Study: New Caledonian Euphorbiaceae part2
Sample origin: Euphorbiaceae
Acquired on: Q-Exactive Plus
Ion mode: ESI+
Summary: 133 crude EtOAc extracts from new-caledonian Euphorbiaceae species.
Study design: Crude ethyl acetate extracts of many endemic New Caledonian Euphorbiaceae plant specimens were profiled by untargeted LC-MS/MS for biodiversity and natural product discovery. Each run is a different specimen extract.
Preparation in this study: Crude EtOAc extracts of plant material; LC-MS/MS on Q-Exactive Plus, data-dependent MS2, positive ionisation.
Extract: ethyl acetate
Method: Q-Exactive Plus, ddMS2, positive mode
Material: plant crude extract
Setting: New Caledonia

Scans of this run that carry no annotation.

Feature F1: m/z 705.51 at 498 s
95.0862 = 1% | 164.0935 = 2% | 419.2285 = 1% | 420.2289 = 1% | 705.5083 = 100%

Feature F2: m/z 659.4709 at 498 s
375.1991 = 3% | 376.2038 = 1% | 659.4706 = 100%

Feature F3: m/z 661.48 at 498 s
375.1990 = 1% | 376.2012 = 2% | 661.4810 = 100%

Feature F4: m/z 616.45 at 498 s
95.0861 = 1% | 331.1722 = 3% | 332.1741 = 1% | 616.4473 = 100%

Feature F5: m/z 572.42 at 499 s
287.1461 = 4% | 572.4214 = 100%

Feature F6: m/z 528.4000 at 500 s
63.9626 = 3% | 243.1207 = 3% | 528.3958 = 100%

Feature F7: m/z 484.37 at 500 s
199.0939 = 1% | 484.3696 = 100%

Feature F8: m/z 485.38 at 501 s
89.0601 = 1% | 95.0860 = 1% | 485.3789 = 100%

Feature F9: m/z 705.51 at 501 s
81.0702 = 1% | 164.0928 = 3% | 705.5107 = 100%

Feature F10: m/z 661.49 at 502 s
89.0603 = 1% | 107.0859 = 1% | 121.1009 = 1% | 375.1993 = 1% | 661.4847 = 100%

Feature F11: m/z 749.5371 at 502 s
81.0705 = 1% | 93.0704 = 1% | 95.0860 = 1% | 107.0858 = 1% | 749.5348 = 100%

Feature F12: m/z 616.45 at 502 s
69.0705 = 1% | 81.0705 = 2% | 89.0602 = 3% | 95.0860 = 2% | 107.0859 = 1% | 109.1018 = 2% | 119.0860 = 2% | 121.1016 = 1% | 133.1017 = 1% | 135.1171 = 1% | 147.1172 = 1% | 331.1722 = 3% | 616.4481 = 100%

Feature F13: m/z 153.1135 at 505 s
56.0503 = 3% | 59.0610 = 4% | 68.0501 = 7% | 69.0453 = 6% | 70.0658 = 20% | 71.0610 = 7% | 72.0813 = 3% | 83.0608 = 5% | 85.0765 = 16% | 94.0655 = 3% | 95.0608 = 18% | 97.0765 = 5% | 109.0763 = 9% | 110.0716 = 24% | 111.0800 = 16% | 111.0918 = 25% | 112.0873 = 68% | 113.1076 = 3% | 122.0715 = 4% | 126.1027 = 5% | 136.0870 = 33% | 153.1134 = 100%

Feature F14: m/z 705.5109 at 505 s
64.0940 = 2% | 81.0705 = 1% | 89.0601 = 1% | 95.0860 = 1% | 145.1014 = 1% | 164.0935 = 1% | 705.5112 = 100%

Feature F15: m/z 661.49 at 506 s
81.0704 = 1% | 89.0602 = 1% | 107.0859 = 1% | 661.4849 = 100%

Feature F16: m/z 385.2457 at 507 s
57.0706 = 4% | 71.0861 = 4% | 77.0173 = 2% | 102.0124 = 39% | 118.9734 = 6% | 160.9950 = 79% | 161.9975 = 1% | 231.0981 = 2% | 273.1201 = 100% | 274.1225 = 6% | 385.2449 = 31%

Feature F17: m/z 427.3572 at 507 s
64.0093 = 30% | 69.0705 = 26% | 81.0704 = 54% | 83.0859 = 27% | 95.0859 = 100% | 107.0858 = 73% | 109.1014 = 91% | 119.0857 = 26% | 121.1013 = 94% | 123.1170 = 61% | 133.1012 = 34% | 135.1169 = 66% | 137.1326 = 33% | 147.1169 = 51% | 149.1326 = 51% | 153.0913 = 29% | 161.1323 = 39% | 163.1483 = 31% | 175.1481 = 26% | 191.1793 = 54% | 203.1793 = 38% | 217.1954 = 35%

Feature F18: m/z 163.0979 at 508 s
54.0346 = 82% | 68.0503 = 3% | 81.0453 = 73% | 82.0531 = 4% | 83.0609 = 3% | 93.0704 = 3% | 95.0608 = 12% | 97.0764 = 5% | 107.0860 = 7% | 108.0561 = 2% | 110.0717 = 2% | 113.9640 = 5% | 120.0560 = 5% | 121.0640 = 9% | 121.0761 = 6% | 121.1017 = 3% | 122.0716 = 100% | 123.0805 = 7% | 136.0870 = 39% | 140.0819 = 6% | 146.0712 = 4% | 163.0979 = 100%

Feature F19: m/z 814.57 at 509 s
81.0704 = 1% | 89.0604 = 1% | 93.0704 = 1% | 95.0862 = 1% | 133.1016 = 1% | 151.0757 = 2% | 191.1068 = 1% | 311.2968 = 1% | 434.2457 = 1% | 435.2538 = 3% | 447.2173 = 5% | 448.2196 = 2% | 461.2330 = 9% | 462.2370 = 6% | 489.2664 = 1% | 506.2310 = 1% | 507.2780 = 8% | 508.2791 = 4% | 534.2629 = 24% | 535.2699 = 100% | 536.2734 = 47% | 537.2767 = 4%

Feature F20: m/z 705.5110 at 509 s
57.0707 = 1% | 81.0703 = 1% | 83.0860 = 1% | 89.0603 = 1% | 95.0858 = 1% | 107.0858 = 1% | 109.1014 = 1% | 133.1011 = 1% | 705.5105 = 100%

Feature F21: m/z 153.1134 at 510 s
56.0502 = 3% | 59.0610 = 4% | 68.0500 = 8% | 69.0452 = 5% | 70.0657 = 18% | 71.0609 = 7% | 72.0449 = 3% | 72.0812 = 4% | 83.0608 = 4% | 85.0764 = 17% | 95.0606 = 20% | 97.0762 = 6% | 109.0763 = 10% | 110.0715 = 24% | 111.0799 = 16% | 111.0918 = 27% | 112.0872 = 61% | 122.0714 = 5% | 126.1026 = 5% | 135.0917 = 3% | 136.0868 = 33% | 153.1132 = 100%

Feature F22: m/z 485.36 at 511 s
57.0707 = 70% | 71.0865 = 51% | 81.0708 = 80% | 89.0606 = 83% | 93.0705 = 53% | 95.0864 = 87% | 109.1019 = 65% | 119.0860 = 52% | 121.1019 = 82% | 133.1012 = 51% | 159.1167 = 45% | 219.0634 = 100% | 389.4333 = 43%

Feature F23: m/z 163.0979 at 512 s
54.0346 = 85% | 68.0501 = 3% | 80.0375 = 3% | 81.0453 = 71% | 81.0704 = 3% | 82.0532 = 4% | 83.0610 = 3% | 95.0609 = 13% | 97.0764 = 5% | 107.0609 = 3% | 107.0859 = 8% | 113.9639 = 5% | 120.0561 = 6% | 121.0640 = 9% | 121.0762 = 6% | 121.1014 = 3% | 122.0716 = 100% | 123.0791 = 6% | 136.0870 = 41% | 140.0821 = 6% | 146.0714 = 6% | 163.0979 = 97%

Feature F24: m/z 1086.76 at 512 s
1085.7535 = 87% | 1086.7562 = 100%

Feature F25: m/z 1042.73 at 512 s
1041.7274 = 91% | 1042.7300 = 100%

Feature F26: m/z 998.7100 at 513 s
997.7028 = 92% | 998.7062 = 100%

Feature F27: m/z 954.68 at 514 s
953.6761 = 97% | 954.6793 = 100%

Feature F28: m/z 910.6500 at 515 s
909.6494 = 90% | 910.6523 = 100%

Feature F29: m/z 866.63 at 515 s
865.6230 = 87% | 866.6265 = 100%

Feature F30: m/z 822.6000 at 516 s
821.5961 = 100% | 822.5993 = 96%
